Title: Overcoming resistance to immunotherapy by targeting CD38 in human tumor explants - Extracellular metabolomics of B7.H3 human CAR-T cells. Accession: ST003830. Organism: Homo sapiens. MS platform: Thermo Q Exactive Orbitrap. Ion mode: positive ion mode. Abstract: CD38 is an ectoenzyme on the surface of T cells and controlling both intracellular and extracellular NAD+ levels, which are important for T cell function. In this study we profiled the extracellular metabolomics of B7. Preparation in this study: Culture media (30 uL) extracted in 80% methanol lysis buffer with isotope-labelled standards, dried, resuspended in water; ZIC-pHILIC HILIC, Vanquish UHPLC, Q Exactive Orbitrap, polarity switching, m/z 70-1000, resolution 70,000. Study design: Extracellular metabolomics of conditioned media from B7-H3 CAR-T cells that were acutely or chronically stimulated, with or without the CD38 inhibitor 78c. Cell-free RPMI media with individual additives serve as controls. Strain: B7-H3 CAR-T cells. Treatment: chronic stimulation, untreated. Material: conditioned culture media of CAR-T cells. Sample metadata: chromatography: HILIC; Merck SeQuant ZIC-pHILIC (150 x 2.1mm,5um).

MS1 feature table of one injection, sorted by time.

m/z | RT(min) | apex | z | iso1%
220.082 | 7.20 | 5.2e5 | - | -
272.135 | 7.20 | 5.0e5 | - | -
344.134 | 7.20 | 4.7e5 | - | -
353.118 | 7.20 | 4.6e5 | - | -
607.102 | 7.20 | 4.5e5 | - | -
73.078 | 7.20 | 4.3e5 | - | -
174.088 | 7.20 | 4.3e5 | - | -
215.139 | 7.20 | 4.2e5 | - | -
96.068 | 7.20 | 3.9e5 | - | -
174.076 | 7.20 | 3.6e5 | - | -
158.093 | 7.22 | 3.0e6 | - | -
159.113 | 7.22 | 2.1e6 | - | -
96.081 | 7.22 | 1.9e6 | - | -
163.043 | 7.22 | 1.6e6 | - | -
180.069 | 7.22 | 1.6e6 | - | -
116.074 | 7.22 | 1.5e6 | - | -
224.039 | 7.22 | 1.0e6 | - | -
227.114 | 7.22 | 9.4e5 | - | -
283.117 | 7.22 | 7.5e5 | - | -
276.072 | 7.22 | 5.6e5 | - | -
258.109 | 7.22 | 5.1e5 | - | -
214.071 | 7.22 | 3.7e5 | - | -
321.056 | 7.22 | 3.7e5 | - | -
199.072 | 7.24 | 2.5e6 | - | -
117.068 | 7.24 | 1.9e6 | - | -
216.098 | 7.24 | 7.2e5 | - | -
194.048 | 7.24 | 6.2e5 | - | -
169.061 | 7.24 | 4.6e5 | - | -
146.062 | 7.24 | 4.5e5 | - | -
161.092 | 7.24 | 4.1e5 | - | -
84.045 | 7.26 | 2.9e6 | - | -
146.081 | 7.26 | 1.7e6 | - | -
232.118 | 7.26 | 1.3e6 | - | -
303.082 | 7.26 | 9.7e5 | - | -
118.051 | 7.26 | 8.8e5 | - | -
194.068 | 7.26 | 4.8e5 | - | -
214.108 | 7.26 | 4.4e5 | - | -
245.150 | 7.27 | 2.1e6 | 1 | 15
75.076 | 7.27 | 1.8e6 | - | -
214.119 | 7.27 | 1.5e6 | - | -
85.029 | 7.27 | 1.2e6 | - | -
181.061 | 7.27 | 8.1e5 | - | -
174.113 | 7.27 | 4.3e5 | - | -
242.102 | 7.29 | 1.0e6 | - | -
239.064 | 7.29 | 7.7e5 | - | -
151.050 | 7.29 | 5.2e5 | - | -
103.039 | 7.31 | 2.2e6 | - | -
117.077 | 7.31 | 1.7e6 | - | -
300.105 | 7.31 | 1.7e6 | - | -
382.097 | 7.31 | 5.7e5 | - | -
310.176 | 7.31 | 4.3e5 | - | -
116.037 | 7.33 | 3.6e6 | - | -
116.079 | 7.35 | 2.1e6 | - | -
116.063 | 7.35 | 1.6e6 | - | -
231.134 | 7.35 | 6.2e5 | - | -
157.097 | 7.37 | 2.6e6 | 1 | 11
231.077 | 7.37 | 6.6e5 | - | -
121.063 | 7.37 | 4.4e5 | - | -
288.119 | 7.37 | 4.2e5 | - | -
241.155 | 7.39 | 3.3e6 | 1 | 15
121.081 | 7.39 | 3.1e6 | - | -
160.035 | 7.39 | 9.6e5 | - | -
368.167 | 7.39 | 8.1e5 | - | -
221.092 | 7.39 | 6.6e5 | - | -
121.088 | 7.41 | 5.4e5 | - | -
183.077 | 7.43 | 6.0e5 | - | -
354.202 | 7.43 | 3.8e5 | - | -
122.081 | 7.45 | 8.9e5 | - | -
116.087 | 7.47 | 6.7e5 | - | -
116.085 | 7.49 | 1.4e6 | - | -
137.079 | 7.50 | 2.5e6 | - | -
378.140 | 7.50 | 1.6e6 | - | -
275.088 | 7.50 | 1.5e6 | - | -
170.129 | 7.50 | 1.4e6 | - | -
175.072 | 7.50 | 6.2e5 | - | -
269.075 | 7.50 | 6.0e5 | - | -
253.046 | 7.50 | 5.8e5 | - | -
142.134 | 7.50 | 3.6e5 | - | -
145.100 | 7.52 | 3.5e6 | - | -
118.065 | 7.52 | 3.4e6 | - | -
127.087 | 7.52 | 8.2e5 | - | -
142.086 | 7.52 | 5.0e5 | - | -
211.106 | 7.52 | 4.9e5 | - | -
140.068 | 7.52 | 3.6e5 | - | -
121.065 | 7.54 | 2.7e6 | - | -
257.077 | 7.54 | 1.6e6 | - | -
257.125 | 7.54 | 1.2e6 | - | -
184.061 | 7.54 | 1.1e6 | - | -
327.159 | 7.54 | 9.3e5 | - | -
73.076 | 7.54 | 5.1e5 | - | -
170.081 | 7.54 | 4.5e5 | - | -
182.092 | 7.56 | 2.2e6 | 1 | 11
123.041 | 7.56 | 1.3e6 | - | -
169.061 | 7.56 | 5.9e5 | - | -
211.072 | 7.56 | 5.6e5 | - | -
113.035 | 7.56 | 4.9e5 | - | -
279.059 | 7.56 | 4.2e5 | - | -
217.118 | 7.56 | 4.0e5 | - | -
184.108 | 7.58 | 1.7e6 | - | -
136.070 | 7.58 | 7.5e5 | - | -
165.047 | 7.58 | 6.1e5 | - | -
137.082 | 7.58 | 3.8e5 | - | -
130.068 | 7.60 | 2.4e6 | - | -
91.054 | 7.60 | 1.4e6 | - | -
285.058 | 7.60 | 1.2e6 | - | -
182.146 | 7.60 | 9.5e5 | - | -
164.071 | 7.60 | 8.2e5 | - | -
173.082 | 7.60 | 6.7e5 | - | -
242.150 | 7.60 | 5.2e5 | - | -
137.073 | 7.60 | 4.8e5 | - | -
256.079 | 7.60 | 4.4e5 | - | -
148.087 | 7.60 | 3.7e5 | - | -
366.116 | 7.62 | 1.2e6 | - | -
219.134 | 7.62 | 4.4e5 | - | -
191.106 | 7.64 | 2.6e6 | - | -
127.076 | 7.64 | 1.8e6 | - | -
183.078 | 7.64 | 1.7e6 | - | -
107.049 | 7.64 | 1.1e6 | - | -
95.049 | 7.64 | 8.5e5 | - | -
144.096 | 7.64 | 6.7e5 | - | -
213.106 | 7.64 | 6.0e5 | - | -
109.076 | 7.64 | 6.0e5 | - | -
129.092 | 7.64 | 4.9e5 | - | -
286.104 | 7.64 | 4.8e5 | - | -
597.113 | 7.66 | 2.6e6 | 1 | 27
444.151 | 7.66 | 2.5e6 | 1 | 22
156.074 | 7.66 | 2.0e6 | - | -
137.060 | 7.66 | 1.9e6 | - | -
223.108 | 7.66 | 1.4e6 | - | -
226.045 | 7.66 | 1.1e6 | - | -
367.050 | 7.66 | 7.5e5 | - | -
103.054 | 7.66 | 6.9e5 | - | -
160.076 | 7.66 | 6.6e5 | - | -
288.203 | 7.66 | 5.3e5 | - | -
416.095 | 7.66 | 5.1e5 | - | -
152.082 | 7.66 | 4.8e5 | - | -
96.068 | 7.66 | 4.1e5 | - | -
160.108 | 7.66 | 4.1e5 | - | -
109.065 | 7.66 | 3.9e5 | - | -
77.039 | 7.66 | 3.7e5 | - | -
182.075 | 7.68 | 2.5e6 | - | -
258.098 | 7.68 | 8.0e5 | - | -
381.137 | 7.68 | 6.4e5 | - | -
294.155 | 7.68 | 6.0e5 | - | -
237.196 | 7.68 | 3.7e5 | - | -
206.082 | 7.70 | 9.3e5 | - | -
170.085 | 7.70 | 8.0e5 | - | -
187.225 | 7.70 | 6.6e5 | - | -
202.180 | 7.70 | 5.4e5 | - | -
113.071 | 7.70 | 5.1e5 | - | -
260.124 | 7.70 | 4.7e5 | - | -
420.213 | 7.70 | 4.5e5 | - | -
150.076 | 7.72 | 3.9e6 | - | -
171.077 | 7.72 | 3.9e6 | 1 | 6
150.059 | 7.72 | 3.2e6 | - | -
202.119 | 7.72 | 2.8e6 | 1 | 8
172.133 | 7.72 | 2.4e6 | - | -
231.098 | 7.72 | 2.3e6 | 1 | 14
190.108 | 7.72 | 2.2e6 | - | -
126.103 | 7.72 | 1.8e6 | - | -
144.982 | 7.72 | 1.4e6 | - | -
166.098 | 7.72 | 1.3e6 | - | -
171.090 | 7.72 | 1.3e6 | - | -
115.039 | 7.72 | 1.2e6 | - | -
100.076 | 7.72 | 1.2e6 | - | -
153.066 | 7.72 | 1.1e6 | - | -
228.196 | 7.72 | 1.1e6 | - | -
137.071 | 7.72 | 1.0e6 | - | -
164.067 | 7.72 | 9.3e5 | - | -
184.072 | 7.72 | 8.2e5 | - | -
200.201 | 7.72 | 8.1e5 | - | -
152.048 | 7.72 | 7.3e5 | - | -
218.103 | 7.72 | 7.2e5 | - | -
140.082 | 7.72 | 5.9e5 | - | -
123.079 | 7.72 | 5.7e5 | - | -
146.980 | 7.72 | 5.7e5 | - | -
154.050 | 7.72 | 5.5e5 | - | -
281.113 | 7.72 | 4.6e5 | - | -
126.066 | 7.72 | 4.2e5 | - | -
122.071 | 7.72 | 4.2e5 | - | -
180.069 | 7.72 | 4.1e5 | - | -
246.124 | 7.72 | 4.0e5 | - | -
142.123 | 7.72 | 3.9e5 | - | -
273.108 | 7.73 | 1.3e6 | - | -
194.085 | 7.73 | 1.2e6 | - | -
194.118 | 7.73 | 8.8e5 | - | -
247.129 | 7.73 | 6.8e5 | - | -
674.306 | 7.73 | 5.1e5 | - | -
230.066 | 7.73 | 5.0e5 | - | -
257.150 | 7.73 | 4.3e5 | - | -
260.059 | 7.73 | 4.3e5 | - | -
155.107 | 7.73 | 3.9e5 | - | -
392.288 | 7.73 | 3.9e5 | - | -
90.055 | 7.75 | 1.8e6 | - | -
279.159 | 7.77 | 4.0e5 | - | -
236.014 | 7.79 | 1.7e6 | - | -
162.103 | 7.79 | 1.1e6 | - | -
200.103 | 7.79 | 6.1e5 | - | -
201.051 | 7.79 | 4.6e5 | - | -
162.101 | 7.81 | 6.9e5 | - | -
138.055 | 7.81 | 5.0e5 | - | -
124.087 | 7.83 | 3.4e6 | - | -
161.092 | 7.83 | 3.1e6 | 1 | 15
163.110 | 7.83 | 1.5e6 | - | -
199.072 | 7.83 | 1.1e6 | - | -
133.105 | 7.83 | 1.1e6 | - | -
204.160 | 7.83 | 6.8e5 | - | -
168.138 | 7.83 | 5.8e5 | - | -
187.072 | 7.85 | 2.2e6 | - | -
259.140 | 7.85 | 1.4e6 | - | -
367.098 | 7.85 | 7.2e5 | - | -
215.103 | 7.85 | 6.5e5 | - | -
198.076 | 7.85 | 5.1e5 | - | -
308.113 | 7.85 | 5.0e5 | - | -
88.076 | 7.87 | 1.3e6 | - | -
229.093 | 7.87 | 1.0e6 | - | -
350.162 | 7.87 | 1.0e6 | - | -
102.091 | 7.87 | 7.0e5 | - | -
103.039 | 7.87 | 3.8e5 | - | -
141.066 | 7.89 | 2.3e6 | - | -
89.035 | 7.89 | 1.4e6 | - | -
251.075 | 7.89 | 9.5e5 | - | -
162.167 | 7.89 | 9.5e5 | - | -
320.074 | 7.89 | 9.2e5 | - | -
206.103 | 7.89 | 7.8e5 | - | -
291.119 | 7.89 | 6.0e5 | - | -
162.059 | 7.89 | 5.3e5 | - | -
212.067 | 7.89 | 5.3e5 | - | -
109.101 | 7.89 | 5.0e5 | - | -
164.092 | 7.89 | 4.7e5 | - | -
206.045 | 7.89 | 4.5e5 | - | -
112.051 | 7.89 | 3.9e5 | - | -
718.325 | 7.91 | 6.5e5 | - | -
312.110 | 7.91 | 3.8e5 | - | -
726.336 | 7.91 | 3.8e5 | - | -
239.114 | 7.93 | 6.6e5 | - | -
234.117 | 7.93 | 6.0e5 | - | -
175.099 | 7.95 | 5.0e5 | - | -
274.140 | 7.95 | 4.5e5 | - | -
208.082 | 7.95 | 3.6e5 | - | -
451.173 | 7.96 | 1.2e6 | 1 | 20
244.079 | 7.96 | 5.5e5 | - | -
218.114 | 7.96 | 4.8e5 | - | -
230.150 | 7.96 | 4.1e5 | - | -
234.077 | 7.98 | 3.5e6 | 1 | 11
204.087 | 7.98 | 3.3e6 | - | -
155.082 | 7.98 | 1.7e6 | - | -
406.080 | 7.98 | 1.6e6 | - | -
495.076 | 7.98 | 1.3e6 | 1 | 20
215.067 | 7.98 | 1.3e6 | - | -
202.071 | 7.98 | 1.2e6 | - | -
155.043 | 7.98 | 1.2e6 | - | -
550.195 | 7.98 | 1.1e6 | 1 | 20
175.099 | 7.98 | 1.1e6 | - | -
578.156 | 7.98 | 1.0e6 | - | -
403.230 | 7.98 | 8.0e5 | - | -
175.114 | 7.98 | 7.4e5 | - | -
250.051 | 7.98 | 6.9e5 | - | -
595.126 | 7.98 | 6.7e5 | - | -
494.080 | 7.98 | 5.9e5 | - | -
488.179 | 7.98 | 5.4e5 | - | -
191.103 | 7.98 | 5.2e5 | - | -
261.121 | 7.98 | 4.9e5 | - | -
574.196 | 7.98 | 4.0e5 | - | -
385.150 | 8.00 | 3.4e6 | - | -
579.152 | 8.00 | 2.0e6 | 1 | 24
127.039 | 8.00 | 1.4e6 | - | -
717.823 | 8.00 | 6.7e5 | - | -
277.090 | 8.00 | 6.6e5 | - | -
297.078 | 8.00 | 4.0e5 | - | -
176.106 | 8.02 | 1.3e6 | - | -
394.084 | 8.02 | 4.6e5 | - | -
392.167 | 8.02 | 4.3e5 | - | -
115.087 | 8.02 | 4.1e5 | - | -
402.082 | 8.02 | 3.7e5 | - | -
147.022 | 8.04 | 3.7e6 | - | -
74.097 | 8.04 | 3.6e6 | - | -
195.038 | 8.04 | 2.7e6 | 1 | 8
197.090 | 8.04 | 1.9e6 | - | -
85.029 | 8.04 | 1.7e6 | - | -
129.102 | 8.04 | 1.2e6 | - | -
413.084 | 8.04 | 9.7e5 | - | -
216.098 | 8.04 | 8.4e5 | - | -
490.121 | 8.04 | 8.3e5 | - | -
368.136 | 8.04 | 7.3e5 | - | -
469.080 | 8.04 | 5.8e5 | - | -
462.153 | 8.04 | 4.6e5 | - | -
333.099 | 8.04 | 4.3e5 | - | -
198.098 | 8.04 | 3.8e5 | - | -
412.088 | 8.04 | 3.7e5 | - | -
248.124 | 8.04 | 3.7e5 | - | -
112.076 | 8.06 | 3.7e6 | - | -
145.050 | 8.06 | 2.0e6 | - | -
243.098 | 8.06 | 1.2e6 | - | -
156.102 | 8.06 | 1.2e6 | - | -
362.086 | 8.06 | 8.8e5 | - | -
181.090 | 8.06 | 5.1e5 | - | -
255.098 | 8.06 | 4.4e5 | - | -
376.103 | 8.06 | 4.1e5 | - | -
307.026 | 8.08 | 6.9e5 | - | -
166.071 | 8.08 | 5.3e5 | - | -
207.098 | 8.08 | 4.9e5 | - | -
163.060 | 8.08 | 4.7e5 | - | -
97.029 | 8.08 | 4.1e5 | - | -
305.146 | 8.08 | 4.0e5 | - | -
211.012 | 8.08 | 4.0e5 | - | -
287.081 | 8.10 | 2.0e6 | 1 | 11
155.045 | 8.10 | 1.8e6 | - | -
106.086 | 8.10 | 1.5e6 | - | -
472.184 | 8.10 | 1.1e6 | 1 | 21
489.124 | 8.10 | 4.4e5 | - | -
297.094 | 8.12 | 4.0e6 | 1 | 11
302.071 | 8.12 | 1.2e6 | - | -
258.109 | 8.12 | 1.1e6 | - | -
222.043 | 8.12 | 9.0e5 | - | -
188.092 | 8.12 | 8.0e5 | - | -
951.379 | 8.12 | 7.4e5 | - | -
382.152 | 8.12 | 5.7e5 | - | -
380.049 | 8.12 | 4.6e5 | - | -
240.108 | 8.12 | 4.3e5 | - | -
232.093 | 8.12 | 3.9e5 | - | -
310.113 | 8.14 | 1.8e6 | 1 | 16
332.096 | 8.14 | 1.8e6 | - | -
329.062 | 8.14 | 1.3e6 | - | -
284.135 | 8.14 | 9.8e5 | - | -
84.081 | 8.14 | 5.3e5 | - | -
392.193 | 8.16 | 3.2e6 | 1 | 18
302.135 | 8.16 | 2.3e6 | 1 | 13
349.052 | 8.16 | 2.1e6 | 1 | 12
246.108 | 8.16 | 1.0e6 | - | -
170.129 | 8.16 | 9.4e5 | - | -
318.130 | 8.16 | 6.6e5 | - | -
241.130 | 8.18 | 2.7e6 | 1 | 12
385.129 | 8.18 | 2.5e6 | 1 | 14
167.053 | 8.19 | 6.7e5 | - | -
158.093 | 8.21 | 2.7e6 | - | -
950.823 | 8.21 | 2.2e6 | - | -
951.157 | 8.21 | 1.6e6 | - | -
260.070 | 8.21 | 1.3e6 | - | -
951.268 | 8.21 | 8.7e5 | - | -
244.064 | 8.21 | 8.4e5 | - | -
203.139 | 8.21 | 7.9e5 | - | -
341.084 | 8.21 | 4.5e5 | - | -
261.054 | 8.21 | 4.4e5 | - | -
365.174 | 8.21 | 4.3e5 | - | -
951.488 | 8.21 | 4.0e5 | - | -
283.140 | 8.23 | 3.3e6 | 1 | 15
310.096 | 8.23 | 1.9e6 | - | -
261.108 | 8.23 | 1.6e6 | - | -
173.092 | 8.23 | 1.5e6 | - | -
198.089 | 8.23 | 1.4e6 | - | -
292.085 | 8.23 | 1.2e6 | - | -
950.601 | 8.23 | 1.1e6 | - | -
245.113 | 8.23 | 8.5e5 | - | -
333.019 | 8.23 | 6.7e5 | - | -
228.134 | 8.23 | 5.9e5 | - | -
296.073 | 8.23 | 4.2e5 | - | -
290.124 | 8.23 | 4.0e5 | - | -
140.071 | 8.23 | 3.9e5 | - | -
950.712 | 8.25 | 1.8e6 | 3 | 90
237.108 | 8.25 | 4.4e5 | - | -
173.129 | 8.25 | 4.3e5 | - | -
158.056 | 8.27 | 4.3e5 | - | -
166.046 | 8.29 | 1.6e6 | - | -
166.044 | 8.29 | 5.7e5 | - | -
114.066 | 8.31 | 2.4e6 | - | -
950.935 | 8.31 | 2.0e6 | - | -
231.145 | 8.31 | 1.8e6 | 1 | 12
211.108 | 8.31 | 5.8e5 | - | -
232.082 | 8.33 | 3.9e6 | 1 | 8
291.640 | 8.33 | 3.2e6 | 2 | 25
238.071 | 8.33 | 3.1e6 | 1 | 12
74.024 | 8.33 | 2.3e6 | - | -
102.055 | 8.33 | 2.1e6 | - | -
242.066 | 8.33 | 2.1e6 | 1 | 10
123.041 | 8.33 | 1.8e6 | - | -
167.053 | 8.33 | 1.7e6 | - | -
330.059 | 8.33 | 1.5e6 | 1 | 10
75.026 | 8.33 | 1.5e6 | - | -
226.071 | 8.33 | 1.3e6 | - | -
142.576 | 8.33 | 1.2e6 | - | -
204.009 | 8.33 | 1.1e6 | - | -
154.044 | 8.33 | 9.5e5 | - | -
158.154 | 8.33 | 8.7e5 | - | -
148.043 | 8.33 | 7.3e5 | - | -
132.077 | 8.33 | 6.5e5 | - | -
950.487 | 8.33 | 6.2e5 | - | -
255.134 | 8.33 | 5.1e5 | - | -
457.149 | 8.33 | 4.2e5 | - | -
331.099 | 8.33 | 4.0e5 | - | -
243.109 | 8.35 | 7.2e5 | - | -
382.064 | 8.35 | 4.3e5 | - | -
245.077 | 8.35 | 4.0e5 | - | -
251.039 | 8.37 | 6.5e5 | - | -
373.151 | 8.39 | 1.0e6 | - | -
308.046 | 8.39 | 7.1e5 | - | -
494.152 | 8.39 | 6.6e5 | - | -
499.108 | 8.39 | 6.0e5 | - | -
230.127 | 8.39 | 5.2e5 | - | -
407.064 | 8.39 | 3.7e5 | - | -
